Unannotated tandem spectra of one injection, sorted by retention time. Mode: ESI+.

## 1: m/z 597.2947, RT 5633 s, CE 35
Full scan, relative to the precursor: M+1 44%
[512.2788 10000]
[449.3068 9243]
[251.2542 2832]
[484.2357 1090]
[286.2236 812]
[426.8593 649]
[347.4099 479]
[165.9098 265]
[312.1989 259]

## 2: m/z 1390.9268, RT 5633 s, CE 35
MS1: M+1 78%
[1328.7441 10000]

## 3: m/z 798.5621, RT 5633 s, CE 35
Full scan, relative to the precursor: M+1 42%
[780.5746 10000]
[638.6010 497]
[781.5395 375]
[713.8084 351]
[732.0149 244]
[624.3810 219]

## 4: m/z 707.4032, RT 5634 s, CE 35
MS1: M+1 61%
[354.2934 10000]
[464.4199 6646]
[431.4340 6177]
[606.7943 4668]
[689.2755 2148]
[310.7774 1844]
[474.5641 1515]
[625.3536 1428]
[661.1889 1368]

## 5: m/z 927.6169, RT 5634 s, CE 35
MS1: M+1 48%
[464.3914 10000]
[826.9828 615]
[842.2369 563]
[795.7070 454]
[446.2378 401]
[712.1606 236]
[868.4335 219]

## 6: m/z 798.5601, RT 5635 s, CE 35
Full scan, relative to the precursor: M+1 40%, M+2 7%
[780.6160 10000]
[595.4242 658]
[762.5900 533]
[585.5958 429]
[504.1440 274]
[709.5593 267]
[726.8808 250]
[769.8017 202]

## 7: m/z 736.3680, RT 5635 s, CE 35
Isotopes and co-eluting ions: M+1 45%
[624.3389 10000]
[623.2457 1757]

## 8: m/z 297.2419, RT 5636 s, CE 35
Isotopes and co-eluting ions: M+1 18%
[279.2447 10000]
[239.1620 528]
[261.2650 511]
[183.1236 424]
[197.0154 227]

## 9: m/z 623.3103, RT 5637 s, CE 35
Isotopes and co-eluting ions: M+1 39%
[538.3030 10000]
[510.4469 1238]
[312.2616 765]
[303.2133 627]
[364.1340 621]
[453.1398 446]
[286.2125 424]
[425.2435 374]
[509.6180 276]

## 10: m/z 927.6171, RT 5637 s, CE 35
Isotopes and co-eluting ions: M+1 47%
[464.2252 10000]
[465.3965 3596]
[446.1930 2114]
[746.1308 995]
[713.8376 914]
[910.4295 886]
[505.3486 798]
[804.1672 687]
[261.3174 582]
[600.4628 518]
[622.0470 517]
[843.1357 391]
[517.0595 384]
[912.8616 383]
[715.2979 327]
[290.9589 307]
[570.4156 288]

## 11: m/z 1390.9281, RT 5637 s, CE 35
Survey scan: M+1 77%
[880.7961 10000]

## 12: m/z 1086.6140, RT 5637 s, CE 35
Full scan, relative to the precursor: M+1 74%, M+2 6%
[623.2927 10000]
[624.2991 9038]
[464.4339 4670]
[465.4689 3176]
[538.4032 2410]
[737.8905 1775]
[793.6177 1199]
[361.4315 1113]
[510.4458 1055]
[827.6768 874]
[1059.2987 824]
[867.3110 471]
[921.7352 446]
[817.8065 431]
[521.0706 406]
[870.3088 367]

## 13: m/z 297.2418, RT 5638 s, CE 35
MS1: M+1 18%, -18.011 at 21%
[279.1734 10000]
[183.1722 614]
[239.1253 414]
[261.3169 384]
[196.9946 278]

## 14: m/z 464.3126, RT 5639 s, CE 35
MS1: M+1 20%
[446.3555 10000]
[310.3552 3064]
[292.3646 509]

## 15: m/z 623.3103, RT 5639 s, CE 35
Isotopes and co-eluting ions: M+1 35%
[538.2682 10000]
[510.3428 1289]
[303.2572 594]
[312.2240 477]
[286.1684 413]
[453.1895 359]
[501.4011 309]
[226.9604 257]

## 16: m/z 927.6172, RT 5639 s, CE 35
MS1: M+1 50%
[464.4180 10000]
[465.3442 4526]
[446.5079 1630]
[564.2542 980]
[793.1693 828]
[595.1077 636]
[637.0263 613]
[883.6423 589]
[910.8179 532]
[720.7252 500]
[810.2821 364]
[700.4548 332]
[672.3753 310]
[419.8922 297]
[824.8873 221]

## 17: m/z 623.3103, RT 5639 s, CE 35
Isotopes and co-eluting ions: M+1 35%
[539.2911 10000]
[540.2742 5605]
[511.3159 2295]
[538.3536 1997]
[502.4008 1111]
[510.5329 948]
[312.2346 837]
[512.2425 768]
[304.3281 743]
[303.2674 712]
[313.2864 693]
[454.2569 598]
[286.1694 508]
[287.2471 451]
[476.2280 435]
[227.0529 408]
[426.1811 356]
[455.2695 341]
[365.2667 272]
[415.9948 272]
[521.4745 265]
[228.0626 262]
[606.5193 254]
[503.4243 253]
[607.4733 249]
[541.1629 247]
[262.2141 237]
[495.1790 234]

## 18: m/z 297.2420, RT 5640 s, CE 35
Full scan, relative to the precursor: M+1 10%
[279.1605 10000]
[239.2200 793]
[183.0932 585]
[261.2561 446]
[197.0787 299]
[243.2638 237]

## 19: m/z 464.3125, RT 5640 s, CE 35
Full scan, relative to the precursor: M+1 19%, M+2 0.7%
[446.3630 10000]
[310.3549 3333]

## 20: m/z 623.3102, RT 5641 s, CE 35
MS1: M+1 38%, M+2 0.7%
[538.2588 10000]
[510.3304 1037]
[312.2023 623]
[303.3192 498]
[501.4278 418]
[453.1501 376]
[286.2120 309]
[425.2390 210]

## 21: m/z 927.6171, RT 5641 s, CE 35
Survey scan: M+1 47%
[464.4578 10000]
[446.4314 2014]
[465.2755 1785]
[910.7695 1547]
[569.4661 694]
[789.2224 568]
[627.4122 519]
[800.4318 450]
[718.5498 406]
[845.4353 312]
[885.5153 304]
[672.6213 302]
[447.7320 282]
[390.3653 279]
[536.3528 214]

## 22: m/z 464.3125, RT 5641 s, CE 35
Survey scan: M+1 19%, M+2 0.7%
[448.4082 10000]
[447.3224 3308]
[310.3718 1383]
[446.3564 395]

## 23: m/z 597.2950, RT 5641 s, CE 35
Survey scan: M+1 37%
[512.2079 10000]
[449.3050 7344]
[286.1988 4270]
[450.3167 2749]
[513.3287 2744]
[251.1288 2671]
[312.1755 1210]
[484.3149 1111]
[287.2424 945]
[427.2236 778]
[252.1716 610]
[201.1400 416]
[364.0792 396]
[485.3959 348]
[390.2460 337]
[227.1073 281]
[428.2882 252]
[514.3323 246]
[474.8505 242]
[580.5407 228]
[399.1194 227]
[475.6625 227]
[371.3264 210]

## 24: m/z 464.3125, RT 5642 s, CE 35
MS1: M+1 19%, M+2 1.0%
[446.3137 10000]
[310.3558 3425]

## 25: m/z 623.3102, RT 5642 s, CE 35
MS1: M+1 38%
[539.2849 10000]
[538.2550 9644]
[312.2689 2108]
[510.3362 2064]
[511.3824 1124]
[286.2640 1069]
[453.1732 963]
[303.2194 792]
[501.3903 768]
[454.3094 732]
[227.1436 649]
[389.1404 486]
[520.1735 422]
[502.3580 384]
[364.1650 343]
[313.1962 329]
[425.2776 319]
[218.0188 309]
[304.3354 265]
[416.3747 257]
[390.2530 255]
[521.3391 244]
[365.2252 224]
[417.2581 218]
[358.3344 211]
[382.8677 202]

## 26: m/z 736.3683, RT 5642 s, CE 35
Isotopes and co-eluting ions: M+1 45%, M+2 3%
[623.3824 10000]
[312.1635 344]
[538.3553 224]

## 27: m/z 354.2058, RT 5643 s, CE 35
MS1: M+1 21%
[232.1734 10000]
[255.1711 4360]
[215.1548 4333]
[283.0761 2522]
[134.9869 1284]
[313.1953 1111]
[265.1448 892]
[218.0823 372]
[339.1953 277]
[189.1294 253]
[241.1094 244]
[336.1486 238]
[330.7626 233]
[226.9218 225]

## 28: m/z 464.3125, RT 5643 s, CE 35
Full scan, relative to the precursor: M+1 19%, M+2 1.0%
[448.3383 10000]
[447.4875 4348]
[446.5020 657]

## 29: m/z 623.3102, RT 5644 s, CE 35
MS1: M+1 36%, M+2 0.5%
[538.2820 10000]
[539.2732 3523]
[510.3219 1459]
[312.1919 1252]
[303.3138 798]
[286.1177 763]
[453.0991 751]
[511.3657 556]
[501.3613 555]
[227.0602 341]
[416.3007 268]
[425.1099 257]
[313.3227 215]

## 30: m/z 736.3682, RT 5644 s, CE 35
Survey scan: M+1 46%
[623.2915 10000]

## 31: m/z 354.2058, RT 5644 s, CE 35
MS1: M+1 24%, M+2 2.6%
[232.1546 10000]
[215.1529 5815]
[255.1844 3992]
[283.2154 3694]
[313.2045 2468]
[135.0630 1786]
[265.1555 1495]
[148.9857 562]
[331.0888 555]
[335.3203 311]
[336.2744 300]
[161.1651 241]
[218.2293 213]

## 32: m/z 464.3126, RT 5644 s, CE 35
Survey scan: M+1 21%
[448.3234 10000]
[447.3364 3196]
[311.3813 1517]
[310.3503 861]
[446.5387 685]
[294.3436 265]

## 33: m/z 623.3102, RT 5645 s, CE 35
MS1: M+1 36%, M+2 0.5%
[539.2967 10000]
[540.3686 3647]
[538.3734 2216]
[511.3309 1693]
[502.4003 731]
[313.2466 581]
[512.3452 542]
[312.2478 541]
[510.4232 490]
[589.2197 458]
[454.3063 435]
[501.5354 427]
[227.0800 391]
[304.3355 375]
[286.1748 348]
[389.3292 313]
[453.2354 292]
[607.4304 284]
[287.2906 280]
[541.3463 260]
[565.3025 257]
[417.3492 251]
[303.3013 251]
[476.4880 238]
[364.4509 226]
[426.3082 214]
[228.1450 211]
[455.3521 210]

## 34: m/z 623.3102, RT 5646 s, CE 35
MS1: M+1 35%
[538.2896 10000]
[539.3009 3682]
[510.3487 1826]
[312.2046 1404]
[286.1912 846]
[501.4116 811]
[303.3051 737]
[453.1315 665]
[511.3500 652]
[502.4024 331]
[227.1373 303]
[388.3470 298]
[416.3398 298]
[425.2142 239]
[520.3640 239]
[390.2876 209]

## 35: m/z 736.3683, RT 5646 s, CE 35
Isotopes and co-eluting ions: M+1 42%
[623.2652 10000]
[538.2192 206]

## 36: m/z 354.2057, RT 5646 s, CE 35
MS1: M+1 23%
[232.2020 10000]
[215.1151 6318]
[255.1126 5703]
[283.0644 2365]
[134.9381 1636]
[265.0939 1427]
[312.7000 818]
[331.1686 657]
[295.1706 398]
[149.0172 331]
[227.1240 288]
[323.3493 217]
[219.9467 206]

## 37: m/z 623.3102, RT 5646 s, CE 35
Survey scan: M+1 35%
[540.3572 10000]
[539.2977 8013]
[511.3949 1425]
[512.4431 1207]
[454.2650 1151]
[589.2906 1094]
[538.2466 1086]
[313.3012 989]
[502.4013 793]
[565.3993 732]
[510.6996 710]
[287.0392 676]
[455.2654 548]
[607.4669 537]
[547.2358 487]
[503.5118 479]
[552.2667 450]
[227.0491 439]
[495.4202 401]
[303.3003 351]
[386.4235 351]
[567.4028 315]
[425.2924 295]
[373.9348 286]
[416.4328 274]
[410.2477 272]
[286.2750 251]
[390.3876 236]

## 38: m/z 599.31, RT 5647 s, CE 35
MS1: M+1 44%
[514.3021 10000]
[486.3333 2018]
[513.2950 1779]
[286.1408 1760]
[287.2070 1381]
[450.3848 562]
[366.3118 525]
[496.2937 439]
[512.2772 386]
[201.0782 369]
[312.2414 362]
[313.0740 351]
[401.1942 350]
[392.2983 346]
[429.2458 299]
[485.2881 288]
[451.3939 201]

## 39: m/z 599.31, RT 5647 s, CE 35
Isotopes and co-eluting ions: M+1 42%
[514.2579 10000]
[486.3146 1864]
[513.4103 1710]
[286.2174 930]
[287.1812 782]
[392.2876 600]
[313.0178 447]
[366.1965 388]
[450.4058 349]
[312.1247 337]
[401.3389 337]
[449.3790 329]
[496.3666 312]
[428.1454 284]
[385.4123 280]
[485.4170 264]
[515.3203 237]
[228.1664 236]
[580.9512 233]
[365.4285 233]
[227.1238 210]
[324.1454 202]

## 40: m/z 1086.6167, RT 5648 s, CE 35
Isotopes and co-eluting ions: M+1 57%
[623.1420 10000]
[1069.3921 1740]
[950.4056 888]
[538.3897 803]
[482.5038 477]
[623.8294 450]

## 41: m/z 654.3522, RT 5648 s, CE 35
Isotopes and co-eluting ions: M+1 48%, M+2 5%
[623.2457 10000]
[635.6754 5151]
[636.4951 3354]
[323.3682 801]
[569.2311 465]
[453.6896 398]
[623.8708 389]
[272.2717 356]
[541.1077 335]
[439.3578 296]
[472.6523 291]
[637.1268 243]
[480.3886 237]
[403.3643 237]
[338.2754 231]
[504.3231 221]

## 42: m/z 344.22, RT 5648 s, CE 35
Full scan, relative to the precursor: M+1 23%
[222.2320 10000]
[314.2737 9839]
[326.0024 3206]
[241.2431 2529]
[135.0565 2300]
[211.2629 1674]
[327.0643 1608]
[175.1495 1261]
[295.3564 1046]
[153.9220 974]
[259.2058 947]
[144.9960 778]
[106.8814 760]
[313.1925 729]
[111.9606 692]
[97.9050 676]
[335.3513 668]
[185.0933 636]
[159.1529 632]
[146.9195 599]
[312.1840 558]
[161.9322 527]
[198.9146 493]
[208.2104 474]
[227.1795 464]
[243.2925 452]
[233.1042 409]
[278.0587 402]

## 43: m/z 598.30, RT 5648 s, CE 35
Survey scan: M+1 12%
[286.1667 10000]
[512.2347 6875]
[312.1653 2266]
[513.3400 2168]
[287.2591 1761]
[449.2943 1599]
[200.9898 1168]
[227.1009 939]
[484.3550 928]
[251.1524 561]
[450.3670 507]
[514.3145 432]
[313.2635 381]
[399.1570 332]
[427.1454 267]
[485.3318 266]
[475.3332 240]

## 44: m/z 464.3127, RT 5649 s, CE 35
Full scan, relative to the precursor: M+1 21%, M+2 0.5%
[447.3128 10000]
[446.3255 4365]
[310.3643 1505]
[292.3385 252]
[391.4097 209]

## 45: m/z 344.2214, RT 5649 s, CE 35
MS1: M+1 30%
[222.1947 10000]
[314.2899 9424]
[241.1233 4224]
[326.3084 3562]
[211.1575 3401]
[135.0384 2864]
[229.2132 2111]
[259.2126 2039]
[175.1047 2018]
[145.1191 783]
[154.0569 635]
[295.2772 599]
[328.3638 599]
[313.3003 580]
[230.1632 558]
[231.2925 547]
[327.1529 547]
[148.8748 524]
[177.0312 477]
[97.8559 448]
[201.0836 406]
[112.1468 400]
[146.9909 389]
[132.8971 387]
[161.1291 356]
[214.0924 328]
[185.0381 315]
[285.1050 306]

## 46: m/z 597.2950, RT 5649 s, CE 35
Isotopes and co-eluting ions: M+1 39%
[514.3028 10000]
[513.4456 2649]
[286.1765 2272]
[486.2970 2223]
[287.1695 2028]
[496.3036 671]
[401.1895 667]
[392.2545 621]
[429.2966 542]
[512.4556 539]
[312.1546 406]
[313.1855 376]
[201.0435 333]
[366.3082 324]
[227.0493 312]
[288.2949 302]
[450.3473 266]
[485.1948 250]

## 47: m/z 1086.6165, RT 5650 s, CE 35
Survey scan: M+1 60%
[623.3566 10000]
[498.7239 5605]
[710.8203 2825]

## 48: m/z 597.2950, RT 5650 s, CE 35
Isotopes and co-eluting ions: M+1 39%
[286.1804 10000]
[512.2591 6323]
[312.2151 2004]
[513.3072 1603]
[201.0343 1196]
[287.2962 1102]
[449.3119 1083]
[484.3032 983]
[227.0679 731]
[313.3103 424]
[427.1635 354]
[251.1750 280]
[450.4172 260]
[514.4201 251]
[485.3143 227]

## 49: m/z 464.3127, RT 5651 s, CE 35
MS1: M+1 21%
[447.3324 10000]
[446.3553 6514]
[310.3880 2063]
[391.4095 214]

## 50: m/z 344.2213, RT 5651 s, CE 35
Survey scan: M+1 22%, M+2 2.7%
[222.2349 10000]
[314.1953 8735]
[241.1555 7285]
[326.2702 2123]
[259.1863 1997]
[135.0385 1875]
[211.1646 1609]
[175.1125 1183]
[327.2382 825]
[168.0647 745]
[229.2404 601]
[112.0280 488]
[97.9898 468]
[177.0295 415]
[149.1248 403]
[230.0018 369]
[312.2842 344]
[203.1371 289]
[209.0514 285]
[199.0234 278]
[300.2679 217]

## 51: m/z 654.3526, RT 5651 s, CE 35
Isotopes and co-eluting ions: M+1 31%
[623.2097 10000]
[635.6274 7148]
[636.5630 4697]
[569.1284 1887]
[599.5355 1141]
[389.3272 1091]
[407.4261 792]
[582.7513 688]
[522.2600 483]
[383.8979 384]
[594.4318 381]
[303.1520 368]
[237.2733 349]
[390.2662 332]
[591.3838 328]
[317.0395 301]
[418.4662 298]
[553.3639 289]
[611.5472 285]
[525.7280 274]
[483.5616 243]
[350.1634 242]
[443.5223 237]
[485.3510 228]
[388.4137 217]
[539.6631 214]
[576.4306 211]

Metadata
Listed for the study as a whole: food metagenome, blank sample
Acquired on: LTQ-FT (Thermo Fisher Scientific)
Sample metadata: organism: food metagenome; food: Pork sausage Vienna
Title: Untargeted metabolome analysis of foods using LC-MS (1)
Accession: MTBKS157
